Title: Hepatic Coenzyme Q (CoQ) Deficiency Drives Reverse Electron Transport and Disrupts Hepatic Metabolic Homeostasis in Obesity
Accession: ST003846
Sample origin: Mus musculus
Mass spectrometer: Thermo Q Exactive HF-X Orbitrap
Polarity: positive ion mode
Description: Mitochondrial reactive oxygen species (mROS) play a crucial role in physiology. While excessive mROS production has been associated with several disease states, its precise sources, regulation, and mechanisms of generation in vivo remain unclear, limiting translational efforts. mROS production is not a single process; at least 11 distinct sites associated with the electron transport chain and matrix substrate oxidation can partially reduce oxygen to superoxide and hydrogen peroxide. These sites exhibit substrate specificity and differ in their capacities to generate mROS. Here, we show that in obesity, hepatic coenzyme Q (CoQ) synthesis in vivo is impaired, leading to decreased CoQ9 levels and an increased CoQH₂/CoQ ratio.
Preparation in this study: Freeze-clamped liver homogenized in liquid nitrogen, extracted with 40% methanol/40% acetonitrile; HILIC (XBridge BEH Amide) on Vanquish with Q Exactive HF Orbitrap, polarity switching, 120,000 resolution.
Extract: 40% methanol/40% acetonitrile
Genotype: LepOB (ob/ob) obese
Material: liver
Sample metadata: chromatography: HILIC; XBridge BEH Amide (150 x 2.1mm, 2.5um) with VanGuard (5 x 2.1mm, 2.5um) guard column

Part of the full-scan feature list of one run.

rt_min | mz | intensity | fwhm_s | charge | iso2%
5.37 | 239.021 | 1.3e5 | 6 | - | -
5.37 | 320.039 | 1.3e5 | 5 | - | -
5.37 | 84.081 | 7.5e4 | 6 | - | -
5.37 | 261.041 | 7.2e4 | 6 | - | -
5.37 | 233.063 | 7.0e4 | 6 | - | -
5.37 | 241.020 | 6.5e4 | 8 | - | -
5.37 | 162.969 | 6.2e4 | 40 | - | -
5.37 | 261.003 | 5.9e4 | 6 | - | -
5.37 | 257.081 | 5.3e4 | 6 | - | -
5.37 | 174.050 | 5.1e4 | 5 | - | -
5.37 | 396.025 | 4.4e4 | 4 | - | -
5.37 | 244.053 | 4.3e4 | 5 | - | -
5.37 | 402.042 | 3.7e4 | 5 | - | -
5.37 | 234.027 | 3.2e4 | 5 | - | -
5.37 | 95.061 | 2.9e4 | 10 | - | -
5.37 | 220.181 | 2.8e4 | 40 | - | -
5.37 | 169.067 | 2.6e4 | 6 | - | -
5.37 | 180.150 | 2.3e4 | 29 | - | -
5.37 | 324.845 | 2.1e4 | 15 | - | -
5.39 | 246.012 | 1.5e5 | 5 | - | -
5.39 | 160.037 | 1.3e5 | 8 | - | -
5.39 | 363.091 | 1.3e5 | 5 | - | -
5.39 | 123.056 | 1.2e5 | 6 | - | -
5.39 | 244.014 | 9.1e4 | 8 | - | -
5.39 | 247.011 | 8.3e4 | 5 | - | -
5.39 | 365.089 | 6.8e4 | 5 | - | -
5.39 | 267.968 | 5.9e4 | 18 | - | -
5.39 | 269.966 | 5.7e4 | 18 | - | -
5.39 | 163.048 | 5.5e4 | 5 | - | -
5.39 | 287.038 | 5.3e4 | 8 | - | -
5.39 | 140.068 | 4.9e4 | 19 | - | -
5.39 | 188.176 | 4.2e4 | 38 | - | -
5.39 | 336.096 | 3.9e4 | 5 | - | -
5.39 | 358.079 | 3.8e4 | 5 | - | -
5.39 | 185.959 | 3.8e4 | 42 | - | -
5.39 | 231.084 | 3.0e4 | 27 | - | -
5.39 | 263.039 | 2.9e4 | 5 | - | -
5.39 | 202.988 | 2.8e4 | 6 | - | -
5.39 | 189.073 | 2.4e4 | 18 | - | -
5.39 | 375.099 | 1.9e4 | 8 | - | -
5.39 | 159.113 | 1.9e4 | 46 | - | -
5.39 | 171.993 | 1.8e4 | 15 | - | -
5.39 | 141.983 | 1.8e4 | 21 | - | -
5.39 | 322.847 | 1.8e4 | 15 | - | -
5.39 | 125.016 | 1.6e4 | 29 | - | -
5.39 | 194.886 | 1.5e4 | 10 | - | -
5.41 | 225.207 | 7.8e4 | 37 | - | -
5.41 | 250.941 | 6.6e4 | 19 | - | -
5.41 | 133.960 | 6.2e4 | 22 | - | -
5.41 | 146.165 | 4.1e4 | 32 | - | -
5.41 | 516.160 | 4.0e4 | 5 | - | -
5.41 | 138.993 | 3.5e4 | 18 | - | -
5.41 | 257.099 | 3.1e4 | 18 | - | -
5.41 | 289.071 | 2.9e4 | 16 | - | -
5.41 | 259.010 | 2.6e4 | 18 | - | -
5.41 | 212.897 | 2.5e4 | 24 | - | -
5.41 | 457.161 | 2.0e4 | 15 | - | -
5.41 | 165.001 | 1.6e4 | 29 | - | -
5.43 | 131.962 | 1.1e5 | 22 | - | -
5.43 | 265.116 | 6.6e4 | 20 | - | -
5.43 | 258.584 | 5.5e4 | 4 | - | -
5.43 | 413.266 | 3.7e4 | 23 | - | -
5.43 | 358.368 | 3.6e4 | 32 | - | -
5.43 | 170.129 | 3.1e4 | 34 | - | -
5.43 | 335.125 | 2.9e4 | 33 | - | -
5.43 | 194.079 | 2.1e4 | 25 | - | -
5.43 | 320.065 | 2.1e4 | 12 | - | -
5.43 | 261.077 | 1.8e4 | 14 | - | -
5.43 | 115.087 | 1.6e4 | 32 | - | -
5.43 | 254.938 | 1.6e4 | 15 | - | -
5.43 | 309.017 | 1.4e4 | 13 | - | -
5.45 | 254.071 | 1.3e5 | 16 | - | -
5.45 | 178.123 | 1.3e5 | 40 | - | -
5.45 | 211.069 | 1.3e5 | 6 | - | -
5.45 | 126.092 | 1.2e5 | 6 | - | -
5.45 | 143.118 | 1.1e5 | 6 | - | -
5.45 | 430.162 | 6.4e4 | 18 | 1 | -
5.45 | 148.097 | 6.3e4 | 10 | - | -
5.45 | 377.007 | 5.8e4 | 16 | - | -
5.45 | 301.141 | 5.2e4 | 40 | - | -
5.45 | 386.124 | 5.0e4 | 16 | - | -
5.45 | 165.139 | 4.8e4 | 27 | - | -
5.45 | 189.087 | 4.1e4 | 6 | - | -
5.45 | 120.982 | 3.0e4 | 16 | - | -
5.45 | 135.003 | 2.8e4 | 16 | - | -
5.45 | 196.145 | 2.3e4 | 36 | - | -
5.45 | 130.050 | 2.3e4 | 5 | - | -
5.45 | 302.024 | 2.3e4 | 14 | - | -
5.45 | 145.014 | 2.2e4 | 20 | - | -
5.45 | 147.977 | 2.1e4 | 14 | - | -
5.45 | 158.165 | 2.0e4 | 32 | - | -
5.45 | 140.991 | 1.8e4 | 11 | - | -
5.45 | 163.123 | 1.8e4 | 33 | - | -
5.45 | 260.009 | 1.5e4 | 5 | - | -
5.45 | 220.070 | 1.3e4 | 5 | - | -
5.47 | 241.000 | 1.7e5 | 18 | 1 | -
5.47 | 359.124 | 1.6e5 | 18 | - | -
5.47 | 147.984 | 1.2e5 | 22 | - | -
5.47 | 198.088 | 8.7e4 | 6 | - | -
5.47 | 288.087 | 6.7e4 | 16 | - | -
5.47 | 237.911 | 5.4e4 | 25 | - | -
5.47 | 256.070 | 5.4e4 | 16 | - | -
5.47 | 323.003 | 5.3e4 | 18 | - | -
5.47 | 240.056 | 4.9e4 | 16 | - | -
5.47 | 145.979 | 4.3e4 | 20 | - | -
5.47 | 157.061 | 3.5e4 | 13 | - | -
5.47 | 393.297 | 3.2e4 | 20 | - | -
5.47 | 154.947 | 2.1e4 | 14 | - | -
5.47 | 142.123 | 1.8e4 | 38 | - | -
5.47 | 90.064 | 1.7e4 | 24 | - | -
5.47 | 422.066 | 1.5e4 | 10 | - | -
5.47 | 303.087 | 1.4e4 | 13 | - | -
5.49 | 202.999 | 5.6e4 | 12 | - | -
5.49 | 170.079 | 3.5e4 | 10 | - | -
5.49 | 284.963 | 2.9e4 | 15 | - | -
5.49 | 203.212 | 2.2e4 | 9 | - | -
5.49 | 180.102 | 2.2e4 | 32 | - | -
5.49 | 259.061 | 2.0e4 | 10 | - | -
5.49 | 205.170 | 1.7e4 | 56 | - | -
5.49 | 140.986 | 1.6e4 | 38 | - | -
5.51 | 152.071 | 7.6e4 | 27 | - | -
5.51 | 383.024 | 5.6e4 | 18 | - | -
5.51 | 497.049 | 5.5e4 | 14 | - | -
5.51 | 152.949 | 5.1e4 | 16 | - | -
5.51 | 242.953 | 2.4e4 | 16 | - | -
5.51 | 104.959 | 2.3e4 | 25 | - | -
5.51 | 184.133 | 2.2e4 | 7 | - | -
5.51 | 499.028 | 2.1e4 | 11 | - | -
5.51 | 330.137 | 2.0e4 | 28 | - | -
5.51 | 221.063 | 2.0e4 | 13 | - | -
5.51 | 334.137 | 2.0e4 | 14 | - | -
5.51 | 501.199 | 1.5e4 | 10 | - | -
5.51 | 579.052 | 1.5e4 | 7 | - | -
5.53 | 225.035 | 1.3e5 | 16 | - | -
5.53 | 421.063 | 9.9e4 | 14 | - | -
5.53 | 309.049 | 9.0e4 | 11 | - | -
5.53 | 176.165 | 8.7e4 | 6 | - | -
5.53 | 198.097 | 8.1e4 | 12 | - | -
5.53 | 244.079 | 7.3e4 | 15 | - | -
5.53 | 180.087 | 5.6e4 | 10 | - | -
5.53 | 263.074 | 5.5e4 | 14 | - | -
5.53 | 211.058 | 5.4e4 | 5 | - | -
5.53 | 283.032 | 3.9e4 | 12 | - | -
5.53 | 437.028 | 3.8e4 | 14 | - | -
5.53 | 481.084 | 3.5e4 | 13 | - | -
5.53 | 380.107 | 3.3e4 | 9 | - | -
5.53 | 165.014 | 3.1e4 | 15 | - | -
5.53 | 191.039 | 2.7e4 | 9 | - | -
5.53 | 579.144 | 2.4e4 | 10 | - | -
5.53 | 617.091 | 2.4e4 | 10 | - | -
5.53 | 253.239 | 2.2e4 | 61 | - | -
5.53 | 315.087 | 2.1e4 | 15 | - | -
5.53 | 94.066 | 2.0e4 | 6 | - | -
5.53 | 171.138 | 2.0e4 | 32 | - | -
5.53 | 255.075 | 2.0e4 | 17 | - | -
5.53 | 215.126 | 1.9e4 | 32 | - | -
5.53 | 196.181 | 1.7e4 | 27 | - | -
5.53 | 143.019 | 1.7e4 | 10 | - | -
5.53 | 519.031 | 1.7e4 | 10 | - | -
5.53 | 403.151 | 1.5e4 | 14 | - | -
5.55 | 102.092 | 1.7e5 | 8 | - | -
5.55 | 122.081 | 1.6e5 | 22 | - | -
5.55 | 263.061 | 5.8e4 | 14 | - | -
5.55 | 249.028 | 5.3e4 | 10 | - | -
5.55 | 200.546 | 3.6e4 | 5 | - | -
5.55 | 119.118 | 3.4e4 | 6 | - | -
5.55 | 242.054 | 2.5e4 | 15 | - | -
5.55 | 483.063 | 2.3e4 | 8 | - | -
5.55 | 139.973 | 2.0e4 | 28 | - | -
5.55 | 220.557 | 1.6e4 | 6 | - | -
5.55 | 418.054 | 1.5e4 | 9 | - | -
5.55 | 157.134 | 1.4e4 | 24 | - | -
5.58 | 164.007 | 1.3e5 | 18 | - | -
5.58 | 361.042 | 9.1e4 | 16 | - | -
5.58 | 143.082 | 3.7e4 | 6 | - | -
5.58 | 443.045 | 3.5e4 | 15 | - | -
5.58 | 187.058 | 2.7e4 | 18 | - | -
5.58 | 144.951 | 2.0e4 | 6 | - | -
5.58 | 197.165 | 1.9e4 | 57 | - | -
5.58 | 435.058 | 1.9e4 | 10 | - | -
5.58 | 285.056 | 1.8e4 | 14 | - | -
5.60 | 188.007 | 1.0e5 | 25 | - | -
5.60 | 252.939 | 6.1e4 | 19 | - | -
5.60 | 90.092 | 5.4e4 | 37 | - | -
5.60 | 174.113 | 4.7e4 | 8 | - | -
5.60 | 220.118 | 3.2e4 | 6 | - | -
5.60 | 398.989 | 2.6e4 | 18 | - | -
5.60 | 202.069 | 2.1e4 | 19 | - | -
5.60 | 210.074 | 1.6e4 | 15 | - | -
5.60 | 141.983 | 1.6e4 | 17 | - | -
5.60 | 219.037 | 1.5e4 | 22 | - | -
5.60 | 307.161 | 1.5e4 | 19 | - | -
5.62 | 138.053 | 1.6e5 | 5 | - | -
5.62 | 70.066 | 1.4e5 | 7 | - | -
5.62 | 129.102 | 1.0e5 | 37 | - | -
5.62 | 106.087 | 7.7e4 | 8 | - | -
5.62 | 115.051 | 3.6e4 | 5 | - | -
5.62 | 316.986 | 2.6e4 | 20 | - | -
5.62 | 133.061 | 2.4e4 | 5 | - | -
5.62 | 374.939 | 1.9e4 | 15 | - | -
5.62 | 278.947 | 1.7e4 | 19 | - | -
5.62 | 392.288 | 1.6e4 | 14 | - | -
5.62 | 346.964 | 1.5e4 | 7 | - | -
5.62 | 130.098 | 1.4e4 | 19 | - | -
5.64 | 214.039 | 1.3e5 | 7 | - | -
5.64 | 236.021 | 6.7e4 | 5 | - | -
5.64 | 318.024 | 4.8e4 | 7 | - | -
5.64 | 156.113 | 4.4e4 | 31 | - | -
5.64 | 166.054 | 1.6e4 | 13 | - | -
5.66 | 222.112 | 3.9e4 | 29 | - | -
5.66 | 164.967 | 2.4e4 | 41 | - | -
5.66 | 502.974 | 2.3e4 | 13 | - | -
5.66 | 123.092 | 1.9e4 | 32 | - | -
5.66 | 80.989 | 1.7e4 | 42 | - | -
5.66 | 147.992 | 1.4e4 | 25 | - | -
5.68 | 274.060 | 1.1e5 | 7 | - | -
5.68 | 288.149 | 9.6e4 | 6 | - | -
5.68 | 159.016 | 7.6e4 | 18 | - | -
5.68 | 521.106 | 5.6e4 | 6 | - | -
5.68 | 296.042 | 3.7e4 | 10 | - | -
5.68 | 154.134 | 2.9e4 | 29 | - | -
5.68 | 284.207 | 2.2e4 | 13 | - | -
5.68 | 177.981 | 2.2e4 | 31 | - | -
5.68 | 162.113 | 1.7e4 | 10 | - | -
5.71 | 268.043 | 4.1e4 | 6 | - | -
5.71 | 127.033 | 3.8e4 | 6 | - | -
5.71 | 134.118 | 3.6e4 | 8 | - | -
5.71 | 350.046 | 3.5e4 | 6 | - | -
5.71 | 195.018 | 3.1e4 | 15 | - | -
5.71 | 140.033 | 2.4e4 | 15 | - | -
5.71 | 273.167 | 2.1e4 | 36 | - | -
5.71 | 380.024 | 2.1e4 | 6 | - | -
5.71 | 308.035 | 2.0e4 | 10 | - | -
5.71 | 298.936 | 1.7e4 | 10 | - | -
5.71 | 187.945 | 1.6e4 | 19 | - | -
5.74 | 218.034 | 1.7e5 | 41 | - | -
5.74 | 268.998 | 1.2e5 | 14 | - | -
5.74 | 142.035 | 1.0e5 | 45 | 1 | 13
5.74 | 274.975 | 6.2e4 | 42 | - | -
5.74 | 176.023 | 6.1e4 | 17 | - | -
5.74 | 127.050 | 5.8e4 | 8 | - | -
5.74 | 241.050 | 4.6e4 | 45 | - | -
5.74 | 304.970 | 4.4e4 | 14 | - | -
5.74 | 214.954 | 4.3e4 | 17 | - | -
5.74 | 292.017 | 3.8e4 | 10 | - | -
5.74 | 213.970 | 3.3e4 | 13 | - | -
5.74 | 280.926 | 3.0e4 | 12 | - | -
5.74 | 444.932 | 2.7e4 | 10 | - | -
5.74 | 223.008 | 2.6e4 | 13 | - | -
5.74 | 172.944 | 2.6e4 | 13 | - | -
5.74 | 456.942 | 2.4e4 | 14 | - | -
5.74 | 321.952 | 1.9e4 | 10 | - | -
5.74 | 294.016 | 1.8e4 | 10 | - | -
5.74 | 171.960 | 1.7e4 | 10 | - | -
5.74 | 182.975 | 1.4e4 | 18 | - | -
5.74 | 138.111 | 1.4e4 | 37 | - | -
5.74 | 210.957 | 1.4e4 | 20 | - | -
5.74 | 292.960 | 1.4e4 | 15 | - | -
5.74 | 206.118 | 1.4e4 | 27 | - | -
5.76 | 199.999 | 1.0e5 | 60 | - | -
5.76 | 116.986 | 9.9e4 | 43 | - | -
5.76 | 286.943 | 9.6e4 | 14 | - | -
5.76 | 420.971 | 7.8e4 | 14 | - | -
5.76 | 168.946 | 7.5e4 | 14 | - | -
5.76 | 255.981 | 7.4e4 | 15 | - | -
5.76 | 268.893 | 5.4e4 | 10 | - | -
5.76 | 362.929 | 4.7e4 | 12 | - | -
5.76 | 162.006 | 4.1e4 | 19 | - | -
5.76 | 140.997 | 3.7e4 | 14 | - | -
5.76 | 402.921 | 2.9e4 | 8 | - | -
5.76 | 175.001 | 2.1e4 | 51 | - | -
5.76 | 416.111 | 1.8e4 | 6 | - | -
5.76 | 137.984 | 1.7e4 | 10 | - | -
5.76 | 257.976 | 1.6e4 | 14 | - | -
5.76 | 136.073 | 1.4e4 | 13 | - | -
5.79 | 138.968 | 1.7e5 | 14 | - | -
5.79 | 302.974 | 1.6e5 | 13 | - | -
5.79 | 204.940 | 1.2e5 | 12 | - | -
5.79 | 244.932 | 1.2e5 | 13 | - | -
5.79 | 202.922 | 1.1e5 | 12 | - | -
5.79 | 296.957 | 9.3e4 | 13 | - | -
5.79 | 120.081 | 6.6e4 | 33 | - | -
5.79 | 310.904 | 6.4e4 | 9 | - | -
5.79 | 162.929 | 6.4e4 | 10 | - | -
5.79 | 380.956 | 6.2e4 | 14 | - | -
5.79 | 179.995 | 5.7e4 | 14 | - | -
5.79 | 175.985 | 5.0e4 | 24 | - | -
5.79 | 426.988 | 4.9e4 | 13 | - | -
5.79 | 226.988 | 4.9e4 | 14 | - | -
5.79 | 378.960 | 4.5e4 | 12 | - | -
5.79 | 96.958 | 4.5e4 | 13 | - | -
5.79 | 176.983 | 4.1e4 | 41 | - | -
5.79 | 278.908 | 3.8e4 | 8 | - | -
5.79 | 181.974 | 3.8e4 | 14 | - | -
5.79 | 326.935 | 3.8e4 | 12 | - | -
5.79 | 368.946 | 3.7e4 | 14 | - | -
5.79 | 299.970 | 3.6e4 | 14 | - | -
5.79 | 176.128 | 3.6e4 | 7 | - | -
5.79 | 266.974 | 2.8e4 | 14 | - | -
5.79 | 156.979 | 2.8e4 | 13 | - | -
5.79 | 386.890 | 2.6e4 | 10 | - | -
5.79 | 164.007 | 2.6e4 | 6 | - | -
5.79 | 338.945 | 2.6e4 | 13 | - | -
5.79 | 263.977 | 2.4e4 | 13 | - | -
5.79 | 281.952 | 2.4e4 | 13 | - | -
5.79 | 250.949 | 2.3e4 | 24 | - | -
5.79 | 130.933 | 1.9e4 | 9 | - | -
5.79 | 300.126 | 1.8e4 | 29 | - | -
5.79 | 339.963 | 1.8e4 | 13 | - | -
5.79 | 214.112 | 1.7e4 | 13 | - | -
5.79 | 322.914 | 1.7e4 | 9 | - | -
5.79 | 160.009 | 1.6e4 | 24 | - | -
5.79 | 414.931 | 1.6e4 | 12 | - | -
5.79 | 285.949 | 1.4e4 | 8 | - | -
5.79 | 80.050 | 1.4e4 | 10 | - | -
5.81 | 233.915 | 1.7e5 | 4 | - | -
5.81 | 235.913 | 1.6e5 | 6 | - | -
5.81 | 123.965 | 1.4e5 | 7 | - | -
5.81 | 194.118 | 1.3e5 | 38 | - | -
5.81 | 199.039 | 8.2e4 | 47 | - | -
5.81 | 162.009 | 6.8e4 | 7 | - | -
5.81 | 113.108 | 5.7e4 | 34 | - | -
5.81 | 131.962 | 5.7e4 | 6 | - | -
5.81 | 298.953 | 3.9e4 | 15 | - | -
5.81 | 166.086 | 3.8e4 | 7 | - | -
5.81 | 182.026 | 2.6e4 | 6 | - | -
5.81 | 185.959 | 2.2e4 | 6 | - | -
5.81 | 202.994 | 2.0e4 | 17 | - | -
5.81 | 222.055 | 1.8e4 | 49 | - | -
5.81 | 257.960 | 1.7e4 | 12 | - | -
5.81 | 217.047 | 1.7e4 | 22 | - | -
5.83 | 201.117 | 1.6e5 | 5 | - | -
5.83 | 303.160 | 1.4e5 | 5 | - | -
5.83 | 228.080 | 1.2e5 | 7 | - | -
5.83 | 130.087 | 6.0e4 | 5 | - | -
5.83 | 280.954 | 4.0e4 | 14 | - | -
5.85 | 354.942 | 6.4e4 | 4 | - | -
5.85 | 301.950 | 3.0e4 | 13 | - | -
5.88 | 398.923 | 1.7e5 | 8 | - | -
5.88 | 222.046 | 1.4e5 | 5 | - | -
5.88 | 284.060 | 1.0e5 | 5 | - | -
5.88 | 352.892 | 9.7e4 | 8 | - | -
5.88 | 474.910 | 8.6e4 | 9 | - | -
5.88 | 305.045 | 8.2e4 | 5 | - | -
5.88 | 420.993 | 8.1e4 | 6 | - | -
5.88 | 400.922 | 5.1e4 | 6 | - | -
5.88 | 438.859 | 4.7e4 | 8 | - | -
5.88 | 207.023 | 3.3e4 | 5 | - | -
5.88 | 354.890 | 2.6e4 | 6 | - | -
5.90 | 588.860 | 1.7e5 | 5 | - | -
5.90 | 359.922 | 1.3e5 | 6 | - | -
5.90 | 194.905 | 1.2e5 | 6 | - | -
5.90 | 180.872 | 1.2e5 | 6 | - | -
5.90 | 434.867 | 1.0e5 | 4 | - | -
5.90 | 274.852 | 1.0e5 | 6 | - | -
5.90 | 492.881 | 8.0e4 | 6 | - | -
5.90 | 358.853 | 5.5e4 | 6 | - | -
5.90 | 572.887 | 5.4e4 | 6 | - | -
5.90 | 233.950 | 5.1e4 | 6 | - | -
5.90 | 374.809 | 4.5e4 | 6 | - | -
5.90 | 98.924 | 4.3e4 | 6 | - | -
5.90 | 138.919 | 3.8e4 | 8 | - | -
5.90 | 312.902 | 3.7e4 | 8 | - | -
5.90 | 298.922 | 3.2e4 | 6 | - | -
5.90 | 411.877 | 3.0e4 | 6 | - | -
5.90 | 112.896 | 2.6e4 | 8 | - | -
5.90 | 276.850 | 2.5e4 | 5 | - | -
5.90 | 497.236 | 2.4e4 | 13 | - | -
5.90 | 396.900 | 2.3e4 | 5 | - | -
5.90 | 209.105 | 2.0e4 | 10 | - | -
5.90 | 448.873 | 1.9e4 | 6 | - | -
5.92 | 552.810 | 1.3e5 | 6 | - | -
5.92 | 650.787 | 1.2e5 | 5 | - | -
5.92 | 330.819 | 9.2e4 | 8 | - | -
5.92 | 594.878 | 8.0e4 | 6 | - | -
5.92 | 137.936 | 7.9e4 | 8 | - | -
5.92 | 453.210 | 7.5e4 | 13 | 1 | -
5.92 | 470.864 | 7.2e4 | 6 | - | -
5.92 | 456.830 | 6.4e4 | 6 | - | -
5.92 | 472.786 | 5.0e4 | 5 | - | -
5.92 | 320.917 | 4.4e4 | 5 | - | -
5.92 | 313.900 | 3.9e4 | 9 | - | -
5.92 | 79.990 | 3.4e4 | 5 | - | -
5.92 | 232.074 | 2.3e4 | 6 | - | -
5.92 | 237.136 | 1.4e4 | 8 | - | -
5.94 | 323.129 | 1.4e5 | 13 | 1 | -
5.94 | 496.900 | 1.2e5 | 6 | - | -
5.94 | 182.888 | 1.1e5 | 5 | - | -
5.94 | 314.845 | 6.3e4 | 9 | - | -
5.94 | 276.908 | 5.6e4 | 8 | - | -
5.94 | 409.271 | 5.0e4 | 10 | - | -
5.94 | 530.818 | 4.9e4 | 6 | - | -
5.94 | 536.836 | 4.6e4 | 6 | - | -
5.94 | 429.240 | 4.5e4 | 10 | - | -
5.94 | 323.135 | 2.4e4 | 13 | - | -
5.94 | 629.038 | 2.3e4 | 5 | - | -
5.94 | 476.908 | 1.9e4 | 8 | - | -
5.94 | 254.917 | 1.9e4 | 8 | - | -
5.94 | 276.832 | 1.6e4 | 8 | - | -
5.94 | 441.261 | 1.6e4 | 9 | - | -
